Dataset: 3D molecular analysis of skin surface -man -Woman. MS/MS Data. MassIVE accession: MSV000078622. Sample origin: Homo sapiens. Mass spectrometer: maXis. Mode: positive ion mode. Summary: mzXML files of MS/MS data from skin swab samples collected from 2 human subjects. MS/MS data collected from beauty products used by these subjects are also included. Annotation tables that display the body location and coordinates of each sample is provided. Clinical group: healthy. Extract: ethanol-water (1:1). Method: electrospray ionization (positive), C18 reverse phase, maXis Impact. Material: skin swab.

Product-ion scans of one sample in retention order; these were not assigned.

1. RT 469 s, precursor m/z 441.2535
125.0903:243 129.0524:203 142.9395:289 185.0747:167 226.9637:198 227.8551:208 272.8789:213 311.2573:157 393.1795:218 423.3030:355 425.3109:183 438.7984:147 439.3239:198 441.2584:999

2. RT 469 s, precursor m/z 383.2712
106.0752:596 107.0862:693 142.9395:596 191.1401:516 192.7836:564 214.2591:467 221.1513:886 267.0124:661 313.1986:467 355.2367:467 368.3501:564 381.2029:999 381.2491:596 381.2968:483

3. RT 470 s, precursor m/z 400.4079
109.0643:100 119.9509:74 171.1382:286 172.1390:61 181.8936:106 251.1122:63 311.3171:93 328.3369:76 352.3899:106 369.3557:69 372.1878:72 382.4011:262 385.3575:93 400.4135:999

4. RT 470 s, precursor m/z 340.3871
162.0800:652 163.0705:999 164.0676:999 165.8109:195 172.0815:586 204.9581:912 266.1222:738 280.2668:478 289.2272:652 322.2095:543 335.3525:478 337.2980:413 338.1180:890 338.3406:825

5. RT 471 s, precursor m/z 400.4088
137.1296:400 145.1062:440 241.2913:430 253.1130:400 283.2592:400 317.2949:400 321.3816:430 338.3849:460 342.3985:440 364.4116:460 382.0675:400 382.3593:410 382.4020:999 383.4123:509

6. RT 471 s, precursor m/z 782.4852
281.2110:459 441.2338:441 451.3031:423 519.3378:405 523.3323:405 573.1564:468 738.4946:441 745.4612:459 778.5563:450 779.5018:468 779.5641:513 780.0206:954 780.4554:711 780.5239:999

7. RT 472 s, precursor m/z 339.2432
180.1906:139 184.8937:149 202.0340:20 224.2139:132 271.0381:173 280.3372:91 294.7713:91 297.9715:122 321.3138:102 323.6584:180 330.1358:163 337.1059:999

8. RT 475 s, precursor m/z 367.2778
135.1157:106 169.1122:85 180.9814:111 220.1131:127 247.2001:85 276.2520:111 283.1321:130 293.2853:127 299.2703:140 301.2119:116 316.1954:98 349.2107:98 365.1309:999 367.2743:394

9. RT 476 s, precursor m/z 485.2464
95.0847:513 121.1022:683 142.9383:999 157.0865:526 211.0980:539 227.0894:434 231.1218:486 314.2911:486 418.1668:460 467.3326:907 469.3621:539 482.3062:565 482.4155:591 482.8965:644

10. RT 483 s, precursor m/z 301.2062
135.1160:262 175.1575:270 176.8104:229 184.8851:311 218.1689:360 240.1666:254 256.3015:246 257.2583:360 258.2661:467 267.2107:377 301.2099:999

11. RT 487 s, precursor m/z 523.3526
195.1368:25 207.1063:24 209.0730:26 221.1334:31 232.9789:30 309.2763:30 314.2772:27 348.7504:24 376.1065:26 386.3031:42 454.3853:25 462.1055:31 521.3449:132 523.3569:999

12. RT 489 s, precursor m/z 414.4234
146.1051:455 210.1423:524 241.1395:336 305.2575:356 314.0800:425 348.2455:346 353.2740:435 366.4045:336 371.1633:366 375.3122:405 396.4131:999 397.4214:791 399.3485:376 412.2272:425

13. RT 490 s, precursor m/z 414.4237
163.1461:99 240.2349:101 271.1689:112 296.1943:177 354.3449:114 357.2491:112 369.2449:99 373.2216:101 378.4053:96 381.3425:107 396.4217:203 398.4311:129 399.3445:104 414.4284:999

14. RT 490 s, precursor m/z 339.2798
107.0863:122 114.8959:82 143.1086:76 151.1618:84 157.1467:99 165.1760:135 193.0907:102 198.2019:120 238.2339:92 267.2567:79 299.2370:64 321.2065:94 337.1053:999 337.1922:64

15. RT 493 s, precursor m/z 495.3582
184.1121:294 189.0491:269 226.9468:365 309.3186:256 377.3315:294 381.2914:999 382.2951:538 384.2759:275 456.3650:256 459.3078:301 468.4771:307 469.3693:333 490.7933:275 492.2583:294

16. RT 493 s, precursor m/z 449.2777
90.9921:133 151.0712:114 178.9927:101 217.0593:131 226.9529:120 278.0155:133 333.1909:117 347.1914:106 363.3859:109 381.2949:999 382.3036:242 383.2038:103 403.2719:98 447.3491:109

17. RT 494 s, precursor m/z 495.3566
142.9087:89 226.9489:158 256.2950:89 290.3251:85 303.6844:93 337.1008:100 342.1005:93 356.6791:95 381.2993:197 382.2952:197 382.3512:111 408.1832:121 493.3217:195 495.3636:999

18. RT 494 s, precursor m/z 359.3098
95.0888:213 110.1061:189 123.1171:298 158.9583:227 167.1875:256 221.7558:199 226.9490:199 229.2184:223 249.2553:407 267.2698:999 285.2726:270 341.3009:777 342.3041:355 343.3122:194

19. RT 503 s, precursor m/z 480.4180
109.0622:152 133.0835:136 142.1221:149 165.0966:142 177.1141:275 212.2016:181 221.1426:317 301.1921:155 406.6965:181 444.8018:142 463.4003:999 464.3996:181 465.4168:139 477.3500:149

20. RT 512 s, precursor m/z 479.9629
179.1049:590 191.1488:737 226.9582:573 254.1432:901 303.1544:557 314.2393:917 397.3270:950 435.9481:622 437.2191:868 455.3163:737 477.2960:639 477.3518:573 478.3134:655 478.3603:999

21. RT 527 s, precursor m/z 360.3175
117.1251:152 158.9599:264 217.1207:180 226.9541:671 245.8413:128 249.1038:132 261.1131:64 276.9146:136 294.9346:176 341.2975:140 358.1988:56 360.3226:999

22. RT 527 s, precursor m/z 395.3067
126.1343:55 146.1001:58 167.0303:52 174.0162:61 228.1856:55 255.1971:55 269.2350:61 338.3323:49 379.3133:59 380.4383:58 387.1683:62 392.0948:70 393.2973:999 395.3092:559

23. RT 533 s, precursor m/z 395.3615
133.1001:180 145.0984:165 158.9653:245 166.8397:45 226.9631:175 259.2409:240 287.2765:230 289.2838:265 318.2763:185 340.0037:175 352.1590:120 367.3300:135 393.2079:185 395.3655:999

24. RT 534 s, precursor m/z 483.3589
172.1126:401 217.8074:372 341.2679:382 383.2791:999 416.9997:450 426.2726:489 459.9857:382 463.8055:323 465.3628:352 481.1357:323 481.2274:323 481.3003:392 481.3366:372 481.4075:578

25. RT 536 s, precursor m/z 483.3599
208.2169:294 221.1105:182 272.9816:235 383.2826:171 408.3608:171 429.4690:155 441.3006:267 475.2444:256 480.8101:182 481.2864:176 481.3252:262 481.3733:166 481.8057:219 483.3646:999

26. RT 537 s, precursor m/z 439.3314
223.1485:856 226.0537:666 226.9584:523 271.8253:698 301.2067:491 330.2085:887 337.3170:460 351.1942:999 371.1718:475 393.7808:634 421.3614:523 431.2486:729 433.6824:539 437.2792:809

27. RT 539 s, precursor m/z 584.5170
158.9657:319 227.1984:751 242.9355:312 244.7879:390 255.2289:999 283.2637:312 284.2763:312 311.3032:340 312.2904:298 515.3851:333 547.6439:319 581.4220:446 582.3967:475 582.9029:432

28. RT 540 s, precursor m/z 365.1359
106.0445:48 158.9643:98 185.0451:60 226.9502:223 227.9536:52 228.9743:54 254.2634:59 288.7468:72 306.0231:50 345.7171:58 360.3042:77 360.9089:48 363.2798:51 365.1367:999

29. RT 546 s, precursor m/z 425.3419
109.1036:999 123.1191:791 129.9901:646 203.0475:749 211.2021:666 219.1695:708 283.2966:770 301.2020:791 312.2971:625 317.3684:625 357.2687:583 395.3012:729 421.0779:646 421.4047:791

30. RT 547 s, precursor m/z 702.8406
158.9670:309 285.0213:329 294.9550:342 297.2806:322 321.1381:290 362.9272:425 430.9132:999 432.9226:400 566.8898:522 567.8210:290 668.4575:303 672.4205:354 683.0944:432 700.4911:470

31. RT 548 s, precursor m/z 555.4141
181.1559:72 216.9301:87 226.9494:72 342.3498:81 365.1406:70 422.9180:76 480.8652:81 487.2321:72 526.3176:90 537.4026:88 539.3145:72 552.3949:79 552.6896:118 555.4224:999

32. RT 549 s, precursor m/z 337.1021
81.0483:172 135.0119:140 142.1196:160 143.1227:148 165.1680:176 192.1843:168 196.1809:156 205.2515:172 226.9516:183 227.2545:168 240.2314:191 242.2686:180 308.2935:137 337.1013:999

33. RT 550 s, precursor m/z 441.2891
214.2413:806 226.9576:718 306.9042:701 313.2760:578 366.1415:842 382.2417:876 402.8759:683 438.1772:631 438.4962:981 439.1360:999 439.3359:718 439.3568:666 439.3655:701 439.4989:842

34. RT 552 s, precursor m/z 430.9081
146.9216:114 153.9245:106 184.0389:133 226.9514:999 226.9845:128 228.9528:209 273.2700:109 294.9338:109 362.9256:185 365.1301:160 382.0002:111 395.3765:119 411.3773:122 429.3689:163

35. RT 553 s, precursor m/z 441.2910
149.9210:224 297.8573:585 307.1552:275 308.0872:775 311.2956:568 363.0706:671 373.1824:431 389.0383:637 406.3347:689 407.2259:999 424.4869:603 438.5034:448 439.3026:379 439.4987:465

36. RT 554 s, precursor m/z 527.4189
122.8633:60 320.8535:78 320.8784:84 360.3384:62 367.1483:58 388.8429:61 390.8589:60 460.3837:62 464.0980:60 487.3165:65 497.4255:65 524.8095:71 525.4130:162 527.4257:999

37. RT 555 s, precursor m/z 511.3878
105.0754:451 158.9711:483 226.9583:999 242.9207:387 306.8982:451 311.9221:473 312.2983:387 316.0307:376 345.2848:462 358.0416:376 384.9364:473 441.2952:408 470.3582:387 509.5421:569

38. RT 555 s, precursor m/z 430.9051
124.0710:63 158.9637:90 160.9623:79 176.7924:63 226.9523:999 227.9610:110 228.9596:79 294.9398:121 311.2971:133 363.1363:76 366.1350:74 413.3875:65 428.3106:90 429.3225:160

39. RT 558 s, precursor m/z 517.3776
107.9675:573 233.1216:999 234.1167:613 242.9248:559 273.8761:440 289.2745:493 317.9081:599 451.3531:479 475.9117:440 487.9445:533 514.0573:639 515.3612:559 515.4007:626 515.8684:559

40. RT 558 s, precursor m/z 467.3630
146.1051:430 258.8892:430 269.2188:531 305.8593:506 329.1487:531 343.2898:569 350.0342:645 352.8139:493 398.1164:784 429.2947:442 429.3663:999 430.3856:557 432.9024:544 465.3674:847

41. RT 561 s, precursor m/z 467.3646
236.2347:126 286.2862:97 309.0839:116 333.8304:128 338.7357:82 421.1966:90 429.3604:87 435.8015:85 441.8428:85 450.3849:121 453.9739:123 464.8350:106 465.2986:114 467.3692:999

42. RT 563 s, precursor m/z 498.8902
145.8140:278 176.9666:290 209.1536:255 226.9513:795 275.1918:290 294.9292:460 298.0602:284 362.9279:999 430.9234:363 456.3180:312 457.3730:255 467.8222:301 496.2359:363 497.3522:477

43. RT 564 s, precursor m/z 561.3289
226.9547:449 236.1248:226 366.2522:157 377.3276:160 449.0220:160 491.3975:208 492.8280:193 493.3484:999 494.3582:452 542.0176:230 558.3475:182 558.8791:204 559.3891:233 559.4384:219

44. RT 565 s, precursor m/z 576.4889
226.9515:557 233.1277:523 306.8971:546 336.2674:488 371.3008:453 439.1566:999 510.2235:546 539.2911:418 545.8418:500 546.3860:418 573.3923:790 574.0938:488 574.4045:418 574.4349:825

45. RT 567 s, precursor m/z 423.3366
204.9456:147 226.9547:202 236.1572:202 284.9159:110 352.8943:252 376.0740:202 405.1865:174 423.3393:999

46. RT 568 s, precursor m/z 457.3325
187.1481:201 204.1854:188 226.9082:175 233.0901:183 320.8619:349 345.2198:153 346.2294:144 375.7187:135 387.2327:122 426.2458:113 454.3787:126 455.1554:118 455.3226:205 457.3388:999

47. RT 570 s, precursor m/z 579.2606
164.9202:999 226.9452:207 421.3267:236 512.1039:226 535.3734:256 545.3792:236 553.3796:280 564.5762:212 576.0410:507 576.7238:226 576.8911:300 577.1158:256 577.3950:236 577.6144:207

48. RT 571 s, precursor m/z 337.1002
99.1110:151 132.9913:126 144.9811:128 174.9652:103 231.7894:137 236.2560:100 254.7520:143 269.1859:134 289.1354:111 311.8050:97 321.3271:86 335.0568:103 335.2135:168 337.1035:999

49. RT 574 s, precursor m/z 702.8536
226.9484:999 311.3092:299 347.1088:265 362.9260:903 385.3563:288 430.9114:542 566.8608:322 658.0969:288 660.7189:333 671.3875:322 685.6550:271 699.5121:282 699.6670:271 700.4411:277

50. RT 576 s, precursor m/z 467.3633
132.0654:63 187.0752:70 226.9572:61 288.9150:61 393.3365:59 394.3358:59 400.4181:63 417.7269:70 419.0418:81 465.1431:50 465.2376:59 465.3763:65 465.4351:50 467.3702:999

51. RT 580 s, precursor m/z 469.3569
318.8353:95 333.1658:182 354.2813:151 358.1881:147 382.0050:147 393.3300:139 395.8723:83 466.1541:103 466.5152:119 466.8033:170 467.2882:174 467.3766:999 467.8402:91 469.3549:500

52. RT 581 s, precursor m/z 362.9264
94.9160:107 123.0816:181 158.9623:541 207.0919:92 216.0749:121 222.1023:98 226.8675:135 226.9525:999 227.9420:92 253.1059:95 267.1520:95 294.9345:101 313.8432:138 361.2525:135

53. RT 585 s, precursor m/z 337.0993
240.0521:106 240.2310:124 252.7732:106 296.3132:135 322.3050:145 323.7896:110 335.1730:81 335.2203:170 337.1018:999

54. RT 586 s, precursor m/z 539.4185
83.1109:105 205.0231:118 226.9565:158 270.9681:138 275.1912:171 336.8439:95 356.8621:118 404.8311:102 406.1336:118 478.0229:102 494.1266:105 536.5991:102 537.3694:279 539.4256:999

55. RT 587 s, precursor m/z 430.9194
119.9440:75 145.1175:126 158.9642:93 184.8820:79 226.7471:111 226.9505:999 227.9566:190 294.9412:348 311.2902:172 362.9241:661 365.1320:132 428.2959:132 428.3741:85 430.9237:95

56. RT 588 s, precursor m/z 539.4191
172.0974:651 184.8883:605 221.7708:605 237.0558:591 328.2723:621 336.9272:999 503.3026:636 522.3265:863 536.0435:696 536.4193:636 536.4493:651 537.2377:605 537.4510:802 537.6022:621

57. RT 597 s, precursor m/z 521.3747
172.9254:104 184.8821:174 226.9552:182 345.0170:112 362.9499:236 366.1104:158 377.2607:162 395.2455:245 430.9143:141 478.4147:133 519.2793:253 519.4037:166 519.4536:124 521.3777:999

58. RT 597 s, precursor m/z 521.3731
226.9756:662 242.9228:462 268.8171:462 270.3105:500 317.8972:874 320.8636:500 355.2797:524 356.2877:512 377.2736:999 457.2495:512 460.3787:562 465.6936:624 473.9897:986 518.3165:662

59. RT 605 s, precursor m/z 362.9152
100.0146:471 190.9007:452 217.7929:791 226.9538:772 242.2563:188 255.9512:735 266.1317:999 319.8840:377 320.8530:358 323.0851:678 341.4005:848 360.7800:980 361.3662:490

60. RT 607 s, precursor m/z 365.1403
132.1182:55 244.1185:166 299.0609:151 306.9216:146 365.1349:999

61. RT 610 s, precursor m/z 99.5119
99.0619:999 99.5076:532
